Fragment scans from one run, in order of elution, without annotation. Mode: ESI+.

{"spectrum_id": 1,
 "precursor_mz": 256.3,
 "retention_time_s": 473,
 "m_z": [70.9, 102.9, 121.0, 121.1, 122.1, 127.1, 135.1, 165.2, 179.0, 179.0, 183.9, 184.9, 188.0, 189.2, 195.1, 196.1, 200.2, 212.1, 214.9, 218.9, 219.2, 223.1, 232.1, 235.0, 241.1, 256.3],
 "h": [42, 49, 40, 51, 50, 48, 41, 39, 60, 54, 36, 36, 41, 42, 46, 43, 37, 43, 41, 40, 45, 40, 39, 56, 42, 999]}

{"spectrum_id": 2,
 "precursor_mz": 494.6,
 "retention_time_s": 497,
 "m_z": [200.9, 220.9, 226.9, 241.7, 270.3, 285.2, 288.9, 302.9, 311.3, 317.9, 356.9, 362.9, 375.6, 385.9, 387.0, 399.0, 406.2, 412.2, 418.9, 424.9, 460.8, 491.3, 492.5, 494.3, 494.6],
 "h": [54, 63, 45, 52, 63, 68, 155, 52, 51, 54, 62, 51, 56, 92, 63, 52, 49, 61, 49, 73, 59, 103, 49, 78, 999]}

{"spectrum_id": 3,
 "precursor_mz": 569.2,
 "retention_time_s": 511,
 "m_z": [96.0, 106.9, 108.0, 159.0, 187.1, 212.2, 226.9, 244.9, 285.2, 300.3, 319.3, 328.2, 362.9, 412.8, 430.9, 432.9, 443.9, 446.7, 483.8, 519.3, 525.3, 529.1, 532.0, 538.3, 542.8, 543.3, 569.2, 569.4],
 "h": [41, 43, 47, 46, 46, 58, 85, 42, 41, 43, 43, 59, 135, 43, 96, 51, 42, 61, 42, 42, 43, 50, 47, 77, 54, 47, 999, 45]}

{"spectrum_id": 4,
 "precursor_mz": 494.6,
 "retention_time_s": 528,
 "m_z": [75.8, 108.0, 149.1, 220.9, 227.0, 242.3, 245.2, 258.9, 270.3, 288.9, 296.3, 347.3, 356.9, 356.9, 361.1, 410.8, 424.9, 425.1, 429.9, 446.0, 447.8, 452.7, 462.3, 464.2, 491.4, 491.6, 492.9, 494.6],
 "h": [30, 29, 34, 50, 68, 31, 36, 31, 59, 79, 37, 34, 55, 33, 42, 29, 65, 30, 37, 34, 41, 34, 30, 32, 32, 34, 37, 999]}

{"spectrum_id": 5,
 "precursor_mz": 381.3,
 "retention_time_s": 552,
 "m_z": [109.1, 112.0, 122.0, 159.0, 203.0, 215.2, 226.9, 231.2, 242.9, 265.0, 270.0, 325.9, 334.2, 341.2, 343.2, 359.3, 362.2, 379.1, 379.2, 379.3, 381.2, 381.3],
 "h": [139, 71, 96, 89, 71, 96, 145, 71, 69, 76, 81, 71, 74, 80, 87, 76, 80, 94, 69, 54, 63, 999]}

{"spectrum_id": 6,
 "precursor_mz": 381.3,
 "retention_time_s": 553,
 "m_z": [109.1, 110.1, 127.1, 175.0, 221.2, 226.9, 239.2, 296.2, 337.2, 353.9, 355.2, 365.2, 365.3, 369.8, 379.1, 379.2, 381.2, 381.3],
 "h": [135, 50, 57, 57, 59, 67, 50, 65, 53, 55, 55, 55, 52, 49, 68, 63, 50, 999]}

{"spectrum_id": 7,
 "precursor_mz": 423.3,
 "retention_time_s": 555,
 "m_z": [193.2, 196.0, 218.9, 220.9, 222.9, 226.9, 243.9, 287.1, 288.9, 296.9, 313.2, 355.0, 358.1, 360.0, 367.1, 371.1, 385.2, 390.7, 420.4, 421.3, 423.3],
 "h": [65, 89, 86, 130, 63, 59, 77, 79, 173, 61, 59, 63, 68, 72, 72, 75, 79, 65, 72, 65, 999]}

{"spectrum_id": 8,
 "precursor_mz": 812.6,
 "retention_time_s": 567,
 "m_z": [186.1, 227.0, 234.2, 240.2, 294.9, 299.3, 327.2, 353.1, 362.9, 428.9, 430.9, 436.3, 464.3, 633.6, 634.9, 638.2, 656.7, 673.8, 682.8, 721.0, 740.6, 769.1, 778.5, 787.5, 796.5, 809.5, 812.5, 812.6],
 "h": [64, 121, 58, 61, 63, 64, 89, 74, 109, 68, 57, 64, 68, 63, 103, 68, 89, 58, 64, 61, 61, 60, 87, 93, 77, 76, 73, 999]}

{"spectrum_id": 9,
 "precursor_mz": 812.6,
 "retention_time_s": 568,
 "m_z": [159.0, 164.0, 185.1, 197.1, 201.1, 227.0, 330.9, 358.5, 362.9, 387.0, 430.9, 547.5, 631.4, 676.9, 714.8, 724.8, 743.2, 755.3, 759.7, 761.3, 768.5, 776.5, 810.4, 810.5, 812.5, 812.6, 812.7, 812.8],
 "h": [88, 78, 88, 123, 95, 345, 82, 78, 82, 92, 86, 80, 80, 84, 97, 88, 97, 113, 92, 99, 92, 86, 82, 109, 160, 999, 115, 80]}

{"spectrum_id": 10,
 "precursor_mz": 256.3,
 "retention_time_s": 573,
 "m_z": [94.1, 108.1, 118.0, 121.1, 135.1, 140.0, 167.1, 177.0, 179.0, 185.5, 189.0, 196.2, 207.2, 213.9, 221.2, 231.1, 237.2, 241.1, 256.3, 256.3],
 "h": [62, 47, 62, 60, 52, 46, 64, 47, 48, 48, 48, 49, 87, 47, 59, 63, 50, 50, 999, 101]}

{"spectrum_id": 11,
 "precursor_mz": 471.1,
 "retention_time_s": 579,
 "m_z": [79.3, 116.1, 129.3, 137.0, 143.0, 153.0, 172.1, 173.1, 174.1, 184.9, 201.0, 242.9, 268.6, 275.2, 285.0, 298.9, 311.1, 354.0, 356.8, 395.2, 403.2, 423.8, 433.3, 468.6, 469.4, 469.5, 471.1, 471.3],
 "h": [70, 205, 41, 56, 65, 59, 338, 118, 70, 44, 44, 56, 70, 69, 56, 51, 121, 59, 49, 49, 49, 58, 55, 119, 44, 42, 999, 90]}

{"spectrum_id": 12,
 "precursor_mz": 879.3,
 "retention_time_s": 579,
 "m_z": [98.1, 159.0, 226.9, 254.1, 266.0, 406.9, 470.2, 471.1, 472.1, 473.1, 474.1, 475.1, 476.1, 488.3, 525.3, 605.2, 607.0, 624.5, 626.8, 691.6, 761.8, 770.7, 807.8, 830.8, 836.2, 838.8, 852.6, 877.6],
 "h": [55, 31, 61, 31, 33, 38, 37, 999, 221, 540, 103, 135, 33, 33, 33, 37, 31, 32, 34, 40, 40, 40, 36, 36, 31, 34, 31, 48]}

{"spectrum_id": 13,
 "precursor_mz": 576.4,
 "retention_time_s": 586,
 "m_z": [139.1, 201.0, 227.0, 254.2, 256.2, 263.1, 288.9, 296.3, 320.1, 345.2, 362.9, 376.9, 377.0, 400.8, 429.2, 444.9, 483.3, 515.4, 524.8, 553.8, 557.7, 565.9, 573.9, 574.1, 574.5, 574.7, 576.1, 576.4],
 "h": [85, 56, 61, 77, 56, 56, 59, 58, 58, 72, 61, 56, 59, 58, 71, 58, 65, 58, 71, 80, 58, 87, 120, 58, 61, 77, 58, 999]}

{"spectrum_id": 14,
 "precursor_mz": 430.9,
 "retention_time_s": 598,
 "m_z": [137.4, 159.0, 179.1, 184.9, 193.0, 202.9, 222.0, 226.9, 227.1, 228.0, 229.0, 252.9, 277.1, 293.1, 318.9, 320.9, 332.1, 361.0, 362.9, 385.8, 386.9, 393.3, 409.2, 409.3, 428.2, 430.8, 430.9, 431.2],
 "h": [63, 175, 66, 76, 64, 63, 79, 999, 63, 55, 91, 49, 58, 54, 55, 48, 61, 69, 82, 72, 82, 57, 73, 52, 52, 81, 58, 114]}

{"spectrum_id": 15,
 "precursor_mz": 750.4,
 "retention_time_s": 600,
 "m_z": [77.9, 227.0, 229.0, 230.9, 240.1, 269.1, 362.9, 409.3, 432.8, 522.6, 545.2, 592.8, 641.0, 660.8, 686.4, 709.4, 709.6, 710.4, 711.4, 712.4, 713.8, 730.6, 743.0, 746.9, 747.0, 748.5, 750.4, 750.5],
 "h": [82, 181, 75, 82, 71, 85, 89, 73, 89, 73, 75, 73, 80, 91, 82, 999, 82, 476, 455, 283, 92, 73, 73, 100, 78, 78, 174, 135]}

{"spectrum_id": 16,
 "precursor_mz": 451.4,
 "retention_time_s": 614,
 "m_z": [90.3, 111.1, 128.1, 210.9, 227.0, 243.9, 244.9, 247.2, 298.9, 317.9, 363.8, 375.1, 381.3, 385.2, 413.3, 424.9, 448.3, 449.3, 449.4, 449.5, 451.3, 451.4, 451.7],
 "h": [51, 49, 45, 40, 48, 67, 47, 59, 61, 39, 49, 43, 50, 50, 38, 34, 46, 45, 51, 42, 52, 999, 33]}

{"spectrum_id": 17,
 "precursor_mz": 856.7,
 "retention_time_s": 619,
 "m_z": [105.1, 121.0, 145.1, 159.0, 184.1, 187.1, 220.9, 226.9, 228.0, 242.9, 252.9, 262.9, 286.9, 294.9, 320.9, 338.1, 348.3, 397.2, 566.3, 643.1, 674.4, 688.4, 689.6, 731.5, 791.0, 801.3, 854.7, 856.6],
 "h": [59, 68, 67, 135, 68, 64, 64, 91, 59, 73, 55, 62, 64, 56, 55, 67, 68, 65, 68, 59, 55, 55, 56, 74, 55, 55, 59, 999]}

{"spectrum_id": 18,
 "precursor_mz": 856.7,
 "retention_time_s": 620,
 "m_z": [155.0, 208.0, 216.9, 226.9, 238.9, 283.0, 302.7, 305.9, 323.2, 349.8, 378.9, 429.3, 466.5, 525.9, 531.3, 599.5, 650.5, 651.8, 661.8, 702.9, 757.1, 812.7, 813.3, 820.6, 836.5, 854.7, 856.6, 856.9],
 "h": [41, 43, 37, 157, 52, 38, 38, 42, 39, 41, 39, 44, 40, 45, 41, 38, 40, 43, 44, 37, 38, 46, 38, 41, 40, 50, 999, 44]}

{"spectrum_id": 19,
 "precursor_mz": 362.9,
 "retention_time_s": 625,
 "m_z": [91.0, 159.0, 161.0, 170.9, 184.9, 224.9, 227.0, 227.0, 227.9, 228.1, 235.0, 263.1, 293.1, 297.0, 311.8, 349.2, 360.3, 360.3, 361.1, 361.2, 361.3, 363.2, 363.2, 363.3, 363.3],
 "h": [94, 879, 65, 67, 71, 65, 999, 71, 106, 76, 69, 71, 81, 74, 69, 92, 72, 83, 67, 99, 85, 132, 134, 143, 69]}

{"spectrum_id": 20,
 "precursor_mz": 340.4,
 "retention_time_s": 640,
 "m_z": [211.1, 261.2, 270.3, 321.3, 338.4, 340.3, 340.4],
 "h": [75, 110, 70, 63, 57, 92, 999]}

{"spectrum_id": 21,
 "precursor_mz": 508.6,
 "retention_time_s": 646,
 "m_z": [91.0, 124.9, 199.8, 227.0, 244.0, 256.3, 256.3, 270.3, 272.8, 306.9, 319.2, 363.8, 414.8, 439.1, 441.3, 453.8, 462.1, 489.8, 505.5, 506.6, 508.2, 508.6, 508.8, 509.0],
 "h": [94, 52, 65, 213, 52, 54, 72, 42, 59, 100, 62, 69, 54, 54, 91, 62, 55, 82, 58, 58, 52, 999, 61, 52]}

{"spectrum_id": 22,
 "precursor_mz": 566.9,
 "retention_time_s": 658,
 "m_z": [159.0, 160.0, 199.2, 226.4, 226.9, 226.9, 228.0, 232.1, 259.0, 282.3, 294.9, 294.9, 298.3, 334.0, 362.9, 363.9, 430.9, 431.9, 498.9, 520.6, 532.4, 533.3, 564.0, 564.6, 564.6, 564.9, 566.6, 566.9],
 "h": [172, 47, 62, 57, 57, 999, 80, 50, 49, 59, 60, 155, 60, 55, 543, 67, 458, 75, 64, 75, 54, 51, 61, 73, 52, 49, 72, 49]}

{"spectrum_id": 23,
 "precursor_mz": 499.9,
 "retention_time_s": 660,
 "m_z": [85.1, 159.0, 184.9, 184.9, 185.9, 227.0, 227.9, 228.0, 229.0, 245.0, 294.9, 320.9, 361.0, 362.9, 366.9, 377.2, 386.2, 386.8, 388.8, 389.9, 402.2, 430.3, 430.9, 434.9, 456.3, 496.6, 497.3, 498.4],
 "h": [82, 291, 80, 74, 106, 999, 78, 71, 82, 67, 182, 78, 82, 163, 76, 76, 71, 71, 156, 82, 80, 78, 124, 71, 91, 150, 87, 72]}

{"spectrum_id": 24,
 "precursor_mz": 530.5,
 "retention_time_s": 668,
 "m_z": [147.0, 159.0, 226.9, 228.0, 242.9, 257.0, 258.3, 294.9, 296.0, 320.7, 326.9, 327.0, 362.9, 379.9, 438.8, 465.2, 483.4, 522.5, 527.4, 527.5, 527.6, 528.3, 528.4, 528.5, 530.3, 530.4, 530.5, 530.9],
 "h": [41, 97, 626, 63, 32, 31, 44, 37, 37, 32, 32, 33, 69, 31, 32, 64, 32, 35, 35, 38, 33, 38, 38, 34, 37, 58, 999, 44]}

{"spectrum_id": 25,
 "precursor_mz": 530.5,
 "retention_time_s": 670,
 "m_z": [110.3, 135.0, 143.1, 159.0, 159.0, 214.8, 227.0, 228.0, 294.9, 299.1, 323.0, 324.9, 352.8, 357.0, 362.9, 363.9, 364.9, 406.3, 411.5, 419.1, 461.0, 490.1, 496.3, 497.3, 499.9, 527.8, 528.6, 530.5],
 "h": [27, 21, 32, 59, 23, 21, 217, 22, 69, 26, 26, 23, 21, 22, 42, 22, 25, 27, 26, 22, 22, 26, 28, 27, 22, 26, 42, 999]}

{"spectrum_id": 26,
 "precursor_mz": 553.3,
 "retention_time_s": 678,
 "m_z": [162.0, 212.9, 216.9, 240.3, 256.3, 325.5, 352.8, 362.9, 385.1, 403.3, 434.9, 441.2, 442.2, 445.2, 480.5, 489.8, 497.3, 498.3, 499.1, 499.3, 507.0, 508.5, 509.6, 550.6, 551.3, 551.5, 553.3, 553.3],
 "h": [26, 26, 51, 36, 36, 36, 26, 26, 51, 29, 31, 74, 28, 27, 26, 33, 999, 204, 29, 50, 32, 172, 81, 71, 29, 30, 29, 66]}

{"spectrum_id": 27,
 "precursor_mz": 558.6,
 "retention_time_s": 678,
 "m_z": [159.0, 184.9, 216.9, 218.9, 306.3, 352.8, 352.9, 420.9, 434.9, 457.3, 490.4, 495.2, 498.3, 499.3, 510.5, 519.0, 525.8, 555.3, 555.5, 555.8, 556.4, 556.5, 558.4, 558.6, 558.6],
 "h": [56, 69, 58, 72, 69, 64, 67, 58, 64, 58, 63, 75, 67, 104, 59, 50, 82, 72, 61, 80, 61, 91, 50, 999, 58]}

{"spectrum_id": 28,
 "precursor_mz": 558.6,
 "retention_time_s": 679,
 "m_z": [186.9, 197.0, 226.9, 230.1, 268.8, 302.2, 311.9, 352.8, 354.0, 354.1, 362.9, 423.0, 462.4, 493.1, 500.3, 510.5, 555.4, 555.8, 556.4, 556.6, 558.2, 558.4, 558.6, 558.9],
 "h": [74, 91, 160, 64, 64, 71, 66, 59, 66, 59, 79, 64, 71, 61, 84, 62, 83, 66, 40, 192, 62, 71, 999, 59]}

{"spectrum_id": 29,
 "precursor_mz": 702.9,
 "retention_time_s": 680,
 "m_z": [137.1, 159.0, 175.1, 227.0, 294.9, 348.1, 362.4, 362.9, 363.9, 397.3, 430.9, 431.9, 432.9, 498.9, 500.9, 526.9, 564.8, 566.9, 567.9, 602.9, 634.9, 635.9, 658.5, 668.0, 671.4, 700.5, 700.6, 702.5],
 "h": [34, 190, 35, 405, 47, 57, 32, 299, 57, 33, 999, 93, 69, 165, 43, 33, 36, 216, 39, 36, 87, 33, 33, 50, 33, 43, 37, 116]}

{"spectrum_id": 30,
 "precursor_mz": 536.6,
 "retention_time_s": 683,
 "m_z": [116.0, 130.0, 175.1, 180.1, 201.0, 227.0, 228.0, 242.9, 255.1, 284.3, 311.6, 326.3, 336.9, 387.3, 404.9, 417.2, 446.8, 450.7, 455.1, 468.9, 479.3, 489.8, 492.4, 493.6, 521.3, 532.6, 534.6, 536.6],
 "h": [23, 28, 24, 25, 83, 55, 27, 27, 26, 67, 26, 25, 30, 28, 24, 26, 25, 26, 24, 30, 25, 25, 23, 26, 24, 25, 57, 999]}

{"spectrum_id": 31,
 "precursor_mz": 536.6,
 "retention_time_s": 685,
 "m_z": [102.1, 161.0, 226.9, 270.3, 281.3, 284.3, 303.3, 327.3, 438.5, 439.5, 441.3, 451.8, 471.1, 475.1, 492.6, 494.3, 520.3, 533.3, 533.6, 534.3, 534.6, 536.4, 536.6, 536.7],
 "h": [42, 35, 40, 37, 42, 191, 45, 38, 41, 39, 53, 35, 39, 38, 41, 36, 36, 34, 43, 34, 65, 30, 999, 29]}

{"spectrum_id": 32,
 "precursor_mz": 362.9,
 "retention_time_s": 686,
 "m_z": [68.3, 69.7, 91.0, 159.0, 161.0, 161.0, 184.9, 195.1, 226.9, 228.0, 229.0, 229.9, 305.1, 343.2, 360.2, 360.3, 361.2, 361.2, 361.2, 361.3, 361.3, 363.2, 363.2, 363.3],
 "h": [35, 37, 36, 846, 35, 36, 38, 37, 999, 51, 62, 51, 48, 33, 37, 41, 42, 37, 27, 35, 41, 33, 59, 33]}

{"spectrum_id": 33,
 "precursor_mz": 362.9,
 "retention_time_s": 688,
 "m_z": [89.8, 91.0, 125.1, 135.0, 157.0, 158.9, 159.0, 160.0, 221.4, 225.6, 226.9, 228.0, 229.0, 241.2, 252.9, 261.1, 263.1, 279.1, 328.3, 329.3, 345.3, 361.2, 361.2, 361.2, 363.1, 363.2, 363.2, 363.2],
 "h": [20, 26, 20, 21, 21, 18, 470, 24, 21, 21, 999, 25, 18, 24, 23, 25, 24, 24, 34, 19, 30, 32, 43, 46, 22, 18, 28, 31]}

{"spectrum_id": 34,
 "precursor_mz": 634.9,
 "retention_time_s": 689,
 "m_z": [68.7, 159.0, 166.1, 186.1, 227.0, 227.9, 294.9, 362.9, 363.1, 363.9, 430.9, 431.9, 432.9, 478.5, 498.9, 499.9, 527.0, 558.6, 566.9, 569.4, 599.9, 600.4, 616.6, 631.4, 632.5, 634.7, 634.9, 635.1],
 "h": [36, 192, 39, 39, 999, 45, 151, 741, 40, 79, 566, 63, 93, 39, 160, 37, 41, 53, 50, 79, 48, 54, 46, 78, 45, 70, 56, 37]}

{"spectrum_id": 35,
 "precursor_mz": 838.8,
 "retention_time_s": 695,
 "m_z": [115.1, 133.1, 159.0, 226.9, 228.0, 249.1, 290.6, 301.1, 348.1, 350.1, 362.9, 422.2, 430.9, 449.3, 498.9, 566.9, 567.9, 634.9, 635.0, 663.6, 672.6, 702.9, 703.9, 721.8, 770.4, 770.9, 838.4, 838.6],
 "h": [75, 97, 194, 999, 141, 84, 82, 77, 89, 87, 305, 77, 302, 79, 280, 699, 153, 342, 116, 77, 82, 608, 159, 87, 80, 258, 89, 96]}

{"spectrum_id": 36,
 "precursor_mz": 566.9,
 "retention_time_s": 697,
 "m_z": [159.0, 183.2, 198.2, 223.3, 227.0, 228.0, 255.3, 282.3, 286.0, 294.9, 300.3, 310.3, 326.3, 361.0, 362.9, 363.9, 401.4, 428.0, 430.9, 431.9, 432.9, 497.3, 498.9, 502.5, 511.6, 564.5, 564.6, 566.6],
 "h": [325, 46, 53, 60, 999, 119, 61, 59, 51, 252, 106, 51, 48, 48, 772, 73, 49, 45, 625, 104, 75, 147, 70, 46, 46, 77, 78, 107]}

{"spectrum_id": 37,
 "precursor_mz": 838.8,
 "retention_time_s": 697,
 "m_z": [159.0, 159.0, 227.0, 283.3, 294.9, 305.2, 348.1, 362.9, 364.0, 367.1, 430.9, 431.9, 433.2, 435.2, 498.9, 499.9, 566.9, 634.9, 635.9, 699.6, 701.6, 702.9, 704.9, 733.5, 770.8, 772.5, 834.7, 838.6],
 "h": [258, 97, 999, 85, 254, 83, 130, 181, 86, 85, 610, 90, 76, 85, 232, 166, 550, 232, 107, 128, 97, 330, 81, 80, 130, 86, 112, 112]}

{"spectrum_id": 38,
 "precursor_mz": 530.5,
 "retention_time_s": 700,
 "m_z": [133.0, 146.1, 159.0, 226.9, 227.0, 228.3, 268.3, 279.2, 295.4, 320.3, 325.3, 327.2, 362.9, 398.4, 430.9, 447.0, 488.4, 509.7, 527.3, 528.5, 528.5, 530.4, 530.4, 530.5, 530.7, 530.8],
 "h": [33, 32, 79, 312, 30, 34, 27, 30, 40, 28, 40, 31, 74, 30, 29, 28, 31, 38, 29, 24, 99, 30, 63, 999, 51, 29]}

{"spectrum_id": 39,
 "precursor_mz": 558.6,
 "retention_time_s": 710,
 "m_z": [133.1, 159.0, 218.9, 227.0, 233.5, 277.2, 286.9, 287.0, 354.9, 362.9, 420.9, 502.9, 555.8, 556.6, 558.4, 558.6, 558.7, 558.9],
 "h": [51, 57, 46, 103, 55, 53, 45, 66, 45, 50, 57, 51, 59, 36, 45, 999, 67, 35]}

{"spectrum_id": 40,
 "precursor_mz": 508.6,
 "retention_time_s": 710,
 "m_z": [154.4, 226.9, 228.0, 242.9, 256.3, 270.3, 282.3, 305.6, 306.9, 309.0, 331.0, 362.9, 370.9, 371.1, 441.3, 492.6, 504.1, 505.5, 506.5, 507.1, 508.6, 508.7],
 "h": [61, 82, 71, 58, 128, 65, 76, 70, 115, 74, 61, 60, 105, 65, 107, 70, 57, 53, 71, 58, 999, 84]}

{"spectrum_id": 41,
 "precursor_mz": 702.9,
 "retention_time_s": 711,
 "m_z": [95.6, 159.0, 174.9, 175.5, 195.0, 227.0, 228.0, 289.1, 348.1, 362.3, 362.9, 364.1, 365.2, 395.2, 418.3, 421.3, 430.9, 431.9, 492.8, 498.9, 499.9, 566.9, 567.9, 634.6, 634.9, 687.1, 699.0, 702.6],
 "h": [85, 476, 71, 71, 83, 909, 78, 72, 258, 78, 343, 120, 95, 118, 71, 76, 999, 157, 69, 210, 72, 267, 74, 87, 202, 94, 83, 97]}

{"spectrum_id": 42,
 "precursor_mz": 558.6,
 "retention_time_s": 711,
 "m_z": [159.0, 216.9, 226.9, 252.9, 283.3, 289.1, 352.9, 354.9, 420.9, 422.9, 430.9, 486.9, 489.1, 500.1, 527.3, 555.3, 556.3, 556.4, 556.5, 558.3, 558.6, 558.6],
 "h": [47, 48, 92, 53, 64, 49, 48, 59, 41, 51, 47, 61, 47, 47, 64, 48, 53, 47, 63, 51, 999, 68]}

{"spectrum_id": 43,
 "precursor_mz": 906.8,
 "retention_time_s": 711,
 "m_z": [159.0, 160.0, 216.9, 226.9, 228.0, 275.2, 294.9, 362.9, 364.9, 430.9, 431.0, 431.9, 472.9, 519.2, 528.7, 553.4, 566.9, 634.9, 702.5, 702.9, 770.8, 771.5, 808.5, 836.4, 838.8, 903.5, 904.5, 906.5],
 "h": [257, 87, 91, 999, 89, 100, 149, 266, 117, 261, 102, 147, 83, 91, 85, 89, 83, 227, 217, 378, 138, 87, 85, 96, 221, 85, 87, 85]}

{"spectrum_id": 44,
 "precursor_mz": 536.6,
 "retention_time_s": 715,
 "m_z": [128.1, 135.0, 160.0, 219.2, 227.0, 228.1, 268.9, 284.3, 285.3, 327.3, 335.1, 336.9, 400.8, 430.9, 437.0, 439.3, 442.3, 453.8, 461.4, 471.8, 475.4, 533.3, 533.8, 534.6, 536.3, 536.4, 536.5, 536.6],
 "h": [33, 21, 21, 19, 43, 20, 21, 53, 21, 20, 18, 26, 21, 58, 21, 24, 33, 30, 21, 36, 21, 19, 53, 85, 21, 30, 43, 999]}

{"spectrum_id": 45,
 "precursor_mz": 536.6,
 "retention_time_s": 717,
 "m_z": [130.2, 162.9, 189.1, 227.0, 264.9, 267.0, 282.3, 284.3, 285.3, 289.8, 301.0, 336.9, 363.8, 469.3, 471.8, 492.6, 520.5, 524.8, 533.8, 534.6, 536.3, 536.6],
 "h": [53, 53, 59, 38, 65, 42, 51, 141, 55, 54, 56, 53, 42, 46, 48, 42, 54, 51, 56, 36, 59, 999]}

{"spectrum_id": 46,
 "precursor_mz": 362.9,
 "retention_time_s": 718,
 "m_z": [91.0, 130.5, 158.4, 159.0, 159.3, 160.0, 163.1, 204.4, 227.0, 227.9, 229.0, 303.1, 323.0, 360.3, 361.2, 361.2, 361.3, 363.0, 363.2, 363.2],
 "h": [21, 31, 20, 332, 19, 42, 34, 20, 999, 34, 19, 24, 20, 21, 32, 16, 18, 21, 16, 20]}

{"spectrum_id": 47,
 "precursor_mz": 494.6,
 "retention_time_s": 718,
 "m_z": [77.2, 105.2, 159.0, 227.0, 240.3, 270.3, 271.3, 282.3, 295.1, 359.0, 362.9, 430.9, 431.3, 459.0, 492.3, 492.4, 492.6, 493.0, 494.3, 494.5, 494.6],
 "h": [25, 27, 28, 166, 18, 33, 18, 18, 17, 28, 49, 17, 17, 17, 21, 22, 18, 17, 48, 11, 999]}

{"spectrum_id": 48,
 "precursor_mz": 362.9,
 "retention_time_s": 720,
 "m_z": [52.7, 53.4, 84.2, 91.0, 107.7, 131.8, 157.0, 159.0, 160.0, 162.0, 200.0, 227.0, 228.0, 254.9, 294.1, 321.9, 339.9, 360.2, 361.1, 361.2, 361.2, 362.7, 363.2, 363.2, 363.3],
 "h": [36, 54, 42, 50, 31, 37, 29, 561, 61, 35, 37, 999, 62, 31, 32, 26, 36, 32, 33, 40, 66, 40, 27, 95, 42]}

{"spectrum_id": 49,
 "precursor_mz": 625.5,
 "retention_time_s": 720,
 "m_z": [129.1, 216.9, 227.0, 283.3, 301.2, 309.3, 311.3, 313.3, 313.4, 358.4, 372.4, 373.2, 374.2, 382.4, 383.3, 389.2, 474.1, 520.6, 520.6, 569.4, 581.5, 583.5, 584.5, 584.5, 622.5, 622.7, 623.5, 625.5],
 "h": [100, 50, 47, 57, 80, 65, 133, 50, 60, 54, 57, 65, 54, 59, 77, 68, 57, 119, 53, 75, 85, 98, 94, 62, 54, 54, 57, 999]}

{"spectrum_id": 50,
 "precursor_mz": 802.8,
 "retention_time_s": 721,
 "m_z": [146.1, 159.0, 159.0, 226.9, 228.0, 228.9, 269.0, 294.9, 325.0, 329.9, 362.9, 363.9, 364.9, 430.9, 431.9, 498.9, 566.9, 634.9, 702.9, 735.5, 760.3, 770.9, 799.4, 799.7, 800.6, 800.7, 800.7, 802.6],
 "h": [60, 165, 46, 999, 110, 53, 44, 92, 47, 47, 559, 64, 55, 745, 128, 409, 425, 115, 107, 56, 45, 100, 46, 83, 49, 77, 90, 45]}

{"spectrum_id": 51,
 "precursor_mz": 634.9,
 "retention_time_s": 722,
 "m_z": [91.0, 122.4, 135.0, 159.0, 162.9, 174.9, 227.0, 294.9, 294.9, 362.9, 363.9, 364.9, 379.2, 430.9, 431.1, 431.9, 432.9, 498.9, 506.6, 520.6, 536.6, 566.9, 611.9, 631.4, 631.7, 632.5, 634.6, 634.9],
 "h": [54, 52, 42, 528, 43, 44, 662, 44, 83, 999, 78, 47, 44, 834, 69, 141, 64, 121, 42, 52, 78, 108, 42, 44, 56, 58, 49, 54]}

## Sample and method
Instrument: maXis
Method: LC-ESI-qToF MS/MS, maXis
Run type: blank
Data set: Cyanobacteria
